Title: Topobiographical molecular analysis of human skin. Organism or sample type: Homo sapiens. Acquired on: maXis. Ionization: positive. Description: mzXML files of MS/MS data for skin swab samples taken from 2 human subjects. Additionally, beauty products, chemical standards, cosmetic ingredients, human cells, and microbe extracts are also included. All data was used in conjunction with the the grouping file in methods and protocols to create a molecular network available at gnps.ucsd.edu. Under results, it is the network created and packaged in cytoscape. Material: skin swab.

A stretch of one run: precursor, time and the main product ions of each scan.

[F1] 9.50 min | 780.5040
| m/z | Intensität % |
| ----- | ----- |
| 695.035 | 5 |
| 696.016 | 18 |
| 696.507 | 14 |
| 697.013 | 7 |
| 697.523 | 12 |
| 698.483 | 100 |
| 698.736 | 5 |
| 698.987 | 68 |
| 699.485 | 30 |
| 699.988 | 11 |
| 706.479 | 6 |
| 777.408 | 7 |
| 778.582 | 5 |
| 778.641 | 5 |

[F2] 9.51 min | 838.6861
| m/z | Intensität % |
| ----- | ----- |
| 115.074 | 25 |
| 115.110 | 34 |
| 117.090 | 69 |
| 159.137 | 28 |
| 173.150 | 50 |
| 193.145 | 24 |
| 231.195 | 40 |
| 310.277 | 24 |
| 510.884 | 24 |
| 599.467 | 24 |
| 698.483 | 35 |
| 698.987 | 100 |
| 759.410 | 25 |
| 836.637 | 32 |

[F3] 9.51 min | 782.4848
| m/z | Intensität % |
| ----- | ----- |
| 174.154 | 5 |
| 214.153 | 5 |
| 228.136 | 5 |
| 234.181 | 8 |
| 271.179 | 5 |
| 554.373 | 5 |
| 697.013 | 9 |
| 698.375 | 8 |
| 698.486 | 100 |
| 698.586 | 5 |
| 698.988 | 72 |
| 699.488 | 43 |
| 699.993 | 18 |
| 740.974 | 6 |

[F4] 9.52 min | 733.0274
| m/z | Intensität % |
| ----- | ----- |
| 232.198 | 6 |
| 257.093 | 6 |
| 347.178 | 6 |
| 401.300 | 6 |
| 431.239 | 6 |
| 698.484 | 100 |
| 698.989 | 42 |
| 699.490 | 30 |
| 699.984 | 8 |
| 700.496 | 11 |
| 713.975 | 7 |
| 727.054 | 6 |
| 729.480 | 6 |
| 730.543 | 7 |

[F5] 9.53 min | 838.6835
| m/z | Intensität % |
| ----- | ----- |
| 115.111 | 37 |
| 117.088 | 71 |
| 173.154 | 83 |
| 174.156 | 32 |
| 175.133 | 44 |
| 231.196 | 60 |
| 233.171 | 34 |
| 289.237 | 36 |
| 698.487 | 100 |
| 699.487 | 37 |
| 719.504 | 33 |
| 741.492 | 32 |
| 748.966 | 30 |
| 836.978 | 32 |

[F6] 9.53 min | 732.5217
| m/z | Intensität % |
| ----- | ----- |
| 231.130 | 10 |
| 291.223 | 10 |
| 305.196 | 10 |
| 698.485 | 90 |
| 698.989 | 100 |
| 699.489 | 30 |
| 699.992 | 30 |
| 724.253 | 12 |
| 728.500 | 10 |
| 728.717 | 13 |
| 729.075 | 13 |
| 729.532 | 16 |
| 730.032 | 15 |
| 730.589 | 12 |

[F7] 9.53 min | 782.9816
| m/z | Intensität % |
| ----- | ----- |
| 173.156 | 7 |
| 337.101 | 8 |
| 598.786 | 6 |
| 645.532 | 5 |
| 698.485 | 100 |
| 698.988 | 69 |
| 699.487 | 47 |
| 699.991 | 10 |
| 700.494 | 6 |
| 780.262 | 6 |
| 780.588 | 7 |
| 780.923 | 5 |
| 781.098 | 9 |
| 781.428 | 7 |

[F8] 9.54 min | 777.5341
| m/z | Intensität % |
| ----- | ----- |
| 115.114 | 7 |
| 693.527 | 10 |
| 694.027 | 10 |
| 695.042 | 7 |
| 696.006 | 18 |
| 696.505 | 19 |
| 697.017 | 9 |
| 698.482 | 100 |
| 698.990 | 64 |
| 699.493 | 26 |
| 699.989 | 7 |
| 774.568 | 9 |
| 775.056 | 8 |
| 775.558 | 19 |

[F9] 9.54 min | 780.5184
| m/z | Intensität % |
| ----- | ----- |
| 243.944 | 6 |
| 696.007 | 12 |
| 696.509 | 21 |
| 697.003 | 8 |
| 697.505 | 10 |
| 698.484 | 100 |
| 698.986 | 72 |
| 699.488 | 27 |
| 699.929 | 5 |
| 699.993 | 10 |
| 777.528 | 7 |
| 778.587 | 8 |
| 778.757 | 5 |
| 778.929 | 7 |

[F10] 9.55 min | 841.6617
| m/z | Intensität % |
| ----- | ----- |
| 115.113 | 16 |
| 117.092 | 20 |
| 173.154 | 30 |
| 233.173 | 20 |
| 289.240 | 12 |
| 291.216 | 9 |
| 445.324 | 8 |
| 698.985 | 12 |
| 832.071 | 8 |
| 835.573 | 7 |
| 838.640 | 100 |
| 839.135 | 95 |
| 839.642 | 59 |
| 840.138 | 47 |

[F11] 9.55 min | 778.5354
| m/z | Intensität % |
| ----- | ----- |
| 173.154 | 15 |
| 371.238 | 9 |
| 693.523 | 9 |
| 694.032 | 9 |
| 696.007 | 28 |
| 696.508 | 25 |
| 697.014 | 9 |
| 698.487 | 100 |
| 698.988 | 91 |
| 699.491 | 27 |
| 699.981 | 10 |
| 775.555 | 18 |
| 776.053 | 9 |
| 776.534 | 12 |

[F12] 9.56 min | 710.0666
| m/z | Intensität % |
| ----- | ----- |
| 173.156 | 5 |
| 231.196 | 2 |
| 241.204 | 3 |
| 365.134 | 15 |
| 366.143 | 7 |
| 685.516 | 4 |
| 699.030 | 4 |
| 706.474 | 16 |
| 706.977 | 23 |
| 707.475 | 15 |
| 707.547 | 94 |
| 707.979 | 6 |
| 708.049 | 100 |
| 708.550 | 48 |

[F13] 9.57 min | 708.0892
| m/z | Intensität % |
| ----- | ----- |
| 101.101 | 12 |
| 115.111 | 16 |
| 173.152 | 20 |
| 231.195 | 10 |
| 365.135 | 82 |
| 366.140 | 10 |
| 685.019 | 11 |
| 703.577 | 11 |
| 703.988 | 27 |
| 704.499 | 44 |
| 705.002 | 54 |
| 705.500 | 32 |
| 706.004 | 16 |
| 706.472 | 100 |

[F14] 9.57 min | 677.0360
| m/z | Intensität % |
| ----- | ----- |
| 115.110 | 18 |
| 117.091 | 23 |
| 173.154 | 77 |
| 175.131 | 23 |
| 231.193 | 27 |
| 233.175 | 34 |
| 234.175 | 18 |
| 261.203 | 16 |
| 283.266 | 16 |
| 291.215 | 14 |
| 337.105 | 52 |
| 350.264 | 18 |
| 365.135 | 100 |
| 366.140 | 24 |

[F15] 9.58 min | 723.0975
| m/z | Intensität % |
| ----- | ----- |
| 107.968 | 22 |
| 115.110 | 34 |
| 117.091 | 37 |
| 157.122 | 24 |
| 173.156 | 47 |
| 209.190 | 21 |
| 231.194 | 22 |
| 269.869 | 21 |
| 432.830 | 21 |
| 714.041 | 31 |
| 714.544 | 22 |
| 716.181 | 31 |
| 716.523 | 24 |
| 721.322 | 100 |

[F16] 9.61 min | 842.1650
| m/z | Intensität % |
| ----- | ----- |
| 115.112 | 15 |
| 117.090 | 9 |
| 173.154 | 17 |
| 231.195 | 13 |
| 233.175 | 4 |
| 289.239 | 6 |
| 291.219 | 5 |
| 369.260 | 5 |
| 838.635 | 62 |
| 839.137 | 100 |
| 839.640 | 77 |
| 839.953 | 4 |
| 840.140 | 30 |
| 840.638 | 12 |

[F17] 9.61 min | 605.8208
| m/z | Intensität % |
| ----- | ----- |
| 173.152 | 82 |
| 233.174 | 40 |
| 255.227 | 43 |
| 269.720 | 43 |
| 298.744 | 42 |
| 598.116 | 85 |
| 598.448 | 99 |
| 598.789 | 42 |
| 599.767 | 40 |
| 600.106 | 100 |
| 600.439 | 64 |
| 601.767 | 55 |
| 603.798 | 77 |
| 604.131 | 83 |

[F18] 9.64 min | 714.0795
| m/z | Intensität % |
| ----- | ----- |
| 115.072 | 29 |
| 115.111 | 41 |
| 117.092 | 34 |
| 173.155 | 100 |
| 174.159 | 31 |
| 175.132 | 29 |
| 231.197 | 32 |
| 233.173 | 39 |
| 289.238 | 31 |
| 301.718 | 37 |
| 365.786 | 38 |
| 388.281 | 34 |
| 710.023 | 34 |
| 712.021 | 34 |

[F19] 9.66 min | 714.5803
| m/z | Intensität % |
| ----- | ----- |
| 115.111 | 54 |
| 173.154 | 100 |
| 175.136 | 26 |
| 231.196 | 90 |
| 232.202 | 26 |
| 233.172 | 32 |
| 243.182 | 31 |
| 269.718 | 41 |
| 298.739 | 32 |
| 301.220 | 26 |
| 327.761 | 46 |
| 328.258 | 27 |
| 349.258 | 27 |
| 356.781 | 38 |

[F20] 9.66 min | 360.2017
| m/z | Intensität % |
| ----- | ----- |
| 105.032 | 32 |
| 106.038 | 7 |
| 107.970 | 7 |
| 158.960 | 4 |
| 163.074 | 100 |
| 164.077 | 10 |
| 165.077 | 4 |
| 206.130 | 4 |
| 217.105 | 5 |
| 358.242 | 4 |
| 358.370 | 4 |

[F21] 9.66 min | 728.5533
| m/z | Intensität % |
| ----- | ----- |
| 115.112 | 4 |
| 173.154 | 6 |
| 231.196 | 3 |
| 272.199 | 3 |
| 289.237 | 2 |
| 371.243 | 2 |
| 429.283 | 2 |
| 716.521 | 2 |
| 717.526 | 3 |
| 725.031 | 76 |
| 725.531 | 100 |
| 726.033 | 53 |
| 726.535 | 21 |
| 727.039 | 9 |

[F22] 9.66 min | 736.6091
| m/z | Intensität % |
| ----- | ----- |
| 115.074 | 16 |
| 173.152 | 43 |
| 345.776 | 19 |
| 359.963 | 17 |
| 438.283 | 17 |
| 699.980 | 33 |
| 714.053 | 35 |
| 732.892 | 22 |
| 733.014 | 100 |
| 733.515 | 78 |
| 734.018 | 75 |
| 734.222 | 18 |
| 734.521 | 59 |
| 735.023 | 18 |

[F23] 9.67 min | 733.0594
| m/z | Intensität % |
| ----- | ----- |
| 115.077 | 29 |
| 117.090 | 50 |
| 131.106 | 29 |
| 174.156 | 55 |
| 232.205 | 30 |
| 233.172 | 51 |
| 309.276 | 60 |
| 493.659 | 31 |
| 729.010 | 100 |
| 729.518 | 100 |
| 730.019 | 55 |
| 730.554 | 77 |
| 730.902 | 36 |
| 731.236 | 42 |

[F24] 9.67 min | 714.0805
| m/z | Intensität % |
| ----- | ----- |
| 115.111 | 56 |
| 117.090 | 24 |
| 173.153 | 100 |
| 174.154 | 28 |
| 175.134 | 33 |
| 231.196 | 73 |
| 233.173 | 39 |
| 269.719 | 36 |
| 289.239 | 22 |
| 298.740 | 39 |
| 327.761 | 26 |
| 328.261 | 27 |
| 356.784 | 29 |
| 385.802 | 20 |

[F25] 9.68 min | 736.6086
| m/z | Intensität % |
| ----- | ----- |
| 117.095 | 21 |
| 173.153 | 52 |
| 211.173 | 12 |
| 227.197 | 13 |
| 231.198 | 15 |
| 261.714 | 12 |
| 297.270 | 12 |
| 320.335 | 12 |
| 687.144 | 12 |
| 733.011 | 100 |
| 733.518 | 54 |
| 734.020 | 81 |
| 734.514 | 20 |
| 734.884 | 13 |

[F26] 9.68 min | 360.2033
| m/z | Intensität % |
| ----- | ----- |
| 105.034 | 14 |
| 106.034 | 6 |
| 107.969 | 12 |
| 163.076 | 100 |
| 164.077 | 18 |
| 165.074 | 5 |
| 192.949 | 6 |
| 249.185 | 6 |
| 343.222 | 5 |

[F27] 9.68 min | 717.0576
| m/z | Intensität % |
| ----- | ----- |
| 115.112 | 21 |
| 117.091 | 30 |
| 173.153 | 71 |
| 231.196 | 23 |
| 233.176 | 16 |
| 269.718 | 19 |
| 289.234 | 18 |
| 291.216 | 13 |
| 298.740 | 21 |
| 327.759 | 18 |
| 714.039 | 100 |
| 714.541 | 84 |
| 715.043 | 52 |
| 715.542 | 15 |

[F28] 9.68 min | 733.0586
| m/z | Intensität % |
| ----- | ----- |
| 115.113 | 14 |
| 117.091 | 19 |
| 133.085 | 13 |
| 173.154 | 37 |
| 231.193 | 21 |
| 309.277 | 13 |
| 725.008 | 17 |
| 729.013 | 100 |
| 729.514 | 30 |
| 729.601 | 13 |
| 730.014 | 26 |
| 730.524 | 13 |
| 730.578 | 18 |
| 731.241 | 17 |

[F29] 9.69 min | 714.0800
| m/z | Intensität % |
| ----- | ----- |
| 115.111 | 41 |
| 117.090 | 33 |
| 173.153 | 100 |
| 175.132 | 32 |
| 231.195 | 86 |
| 233.174 | 37 |
| 269.718 | 38 |
| 270.220 | 23 |
| 289.234 | 30 |
| 298.741 | 47 |
| 299.246 | 22 |
| 327.762 | 41 |
| 328.260 | 25 |
| 385.800 | 25 |

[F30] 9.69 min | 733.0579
| m/z | Intensität % |
| ----- | ----- |
| 115.110 | 19 |
| 173.152 | 12 |
| 175.135 | 16 |
| 429.833 | 10 |
| 581.406 | 10 |
| 673.341 | 10 |
| 724.498 | 11 |
| 728.515 | 12 |
| 729.013 | 100 |
| 729.511 | 44 |
| 730.020 | 14 |
| 730.544 | 17 |
| 730.667 | 13 |
| 731.547 | 15 |
